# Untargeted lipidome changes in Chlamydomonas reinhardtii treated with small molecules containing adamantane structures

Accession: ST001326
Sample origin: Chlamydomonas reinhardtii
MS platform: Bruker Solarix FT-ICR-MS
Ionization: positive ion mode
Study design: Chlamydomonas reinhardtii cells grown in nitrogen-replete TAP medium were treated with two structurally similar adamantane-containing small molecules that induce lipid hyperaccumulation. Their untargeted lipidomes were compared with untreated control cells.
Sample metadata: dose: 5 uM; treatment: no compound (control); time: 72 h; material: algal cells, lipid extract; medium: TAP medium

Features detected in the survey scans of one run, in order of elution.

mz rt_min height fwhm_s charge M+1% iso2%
191.629 22.20 2.2e6 5 - - -
255.516 22.20 2.2e6 8 3 41 -
1936.263 22.21 6.2e6 14 - - -
1508.704 22.21 5.3e6 10 1 87 49
587.441 22.21 3.9e6 13 - - -
2257.144 22.21 2.4e6 6 1 113 85
1508.510 22.24 7.3e6 10 1 91 48
1927.949 22.24 4.4e6 27 - - -
647.493 22.24 2.1e6 3 - - -
2251.125 22.24 2.1e6 9 1 156 93
761.469 22.25 1.1e7 5 - - -
798.493 22.25 9.3e6 13 1 54 -
760.419 22.25 9.2e6 6 1 46 15
799.566 22.25 6.0e6 21 - - -
743.466 22.25 4.6e6 11 1 38 16
1502.787 22.26 1.0e7 9 1 84 45
380.225 22.26 7.2e6 11 2 46 -
743.415 22.26 4.4e6 13 1 52 -
1502.671 22.26 3.6e6 7 1 85 43
1486.882 22.26 2.3e6 10 1 46 -
744.443 22.26 2.1e6 10 - - -
571.459 22.27 7.9e6 12 1 41 13
798.444 22.27 6.9e6 18 1 53 16
799.539 22.27 6.7e6 11 1 32 -
399.260 22.27 3.5e6 15 2 51 -
380.241 22.27 3.2e6 13 2 44 -
798.562 22.28 1.1e7 21 - - -
571.446 22.28 6.9e6 12 1 50 15
1502.480 22.28 6.0e6 9 1 87 44
571.399 22.28 4.5e6 12 1 42 10
743.361 22.28 2.4e6 12 1 49 -
800.571 22.28 2.2e6 20 - - -
1505.904 22.29 3.4e6 9 - - -
1485.878 22.29 2.8e6 9 - - -
1534.939 22.29 2.1e6 12 1 94 59
571.433 22.30 7.9e6 12 1 45 -
792.467 22.30 4.5e6 10 - - -
784.493 22.30 3.2e6 11 - - -
726.478 22.30 2.2e6 5 - - -
798.535 22.31 1.1e7 9 - - -
784.463 22.31 2.0e6 9 - - -
785.482 22.34 3.2e6 11 - - -
647.358 22.34 2.0e6 5 - - -
1944.687 22.35 2.9e6 16 - - -
700.455 22.35 2.3e6 13 1 46 -
1672.459 22.36 2.0e6 9 1 98 55
1932.099 22.37 5.5e6 23 - - -
930.329 22.38 4.6e6 3 1 60 -
905.469 22.38 2.1e6 5 - - -
933.529 22.39 2.5e6 3 - - -
1672.984 22.40 6.4e6 9 1 106 57
1923.830 22.40 3.1e6 48 - - -
810.443 22.40 2.1e6 13 1 46 -
967.581 22.41 2.4e6 12 1 68 -
1672.862 22.42 3.2e6 6 1 94 77
810.391 22.42 2.4e6 12 1 47 -
810.515 22.43 6.0e6 11 1 39 -
700.495 22.43 4.8e6 11 1 45 -
919.527 22.43 3.8e6 12 - - -
799.531 22.43 3.3e6 5 - - -
1649.888 22.43 3.0e6 9 1 130 97
1843.063 22.45 1.1e7 8 1 106 59
465.290 22.45 1.0e7 5 - - -
465.801 22.45 5.4e6 11 2 34 -
810.483 22.45 4.6e6 9 1 51 -
310.186 22.45 3.6e6 12 3 56 -
904.572 22.45 3.5e6 25 1 56 -
647.289 22.45 2.4e6 5 - - -
1842.428 22.45 2.2e6 8 2 222 -
453.744 22.45 1.9e6 7 2 61 -
793.505 22.46 8.9e6 3 1 31 -
1936.308 22.46 6.1e6 36 - - -
396.268 22.46 2.5e6 5 2 37 -
1678.906 22.47 9.7e6 9 1 105 65
465.340 22.47 6.7e6 10 2 54 -
310.201 22.47 4.3e6 9 3 45 -
1844.915 22.47 3.0e6 4 - - -
310.237 22.47 2.8e6 9 3 53 -
310.194 22.47 2.6e6 9 3 51 -
1723.006 22.47 2.1e6 9 1 81 57
465.300 22.48 9.7e6 9 - - -
1678.488 22.48 3.7e6 15 - - -
1820.842 22.48 3.1e6 4 - - -
1655.806 22.48 2.9e6 5 1 113 -
920.529 22.48 2.6e6 20 - - -
232.648 22.48 2.6e6 9 - - -
935.453 22.48 2.3e6 5 - - -
1654.010 22.48 2.0e6 13 1 56 -
1819.983 22.49 5.2e6 13 1 114 100
1705.030 22.49 4.2e6 11 1 102 64
1021.599 22.49 4.1e6 3 - - -
998.639 22.49 3.1e6 11 1 55 -
891.532 22.49 3.0e6 11 1 59 -
740.468 22.49 3.0e6 10 1 57 -
726.466 22.50 8.9e6 10 - - -
993.617 22.50 2.6e6 7 - - -
903.379 22.51 1.1e7 17 1 61 -
740.510 22.51 9.4e6 10 1 52 -
1020.533 22.51 9.2e6 11 1 66 25
784.540 22.51 2.4e6 5 - - -
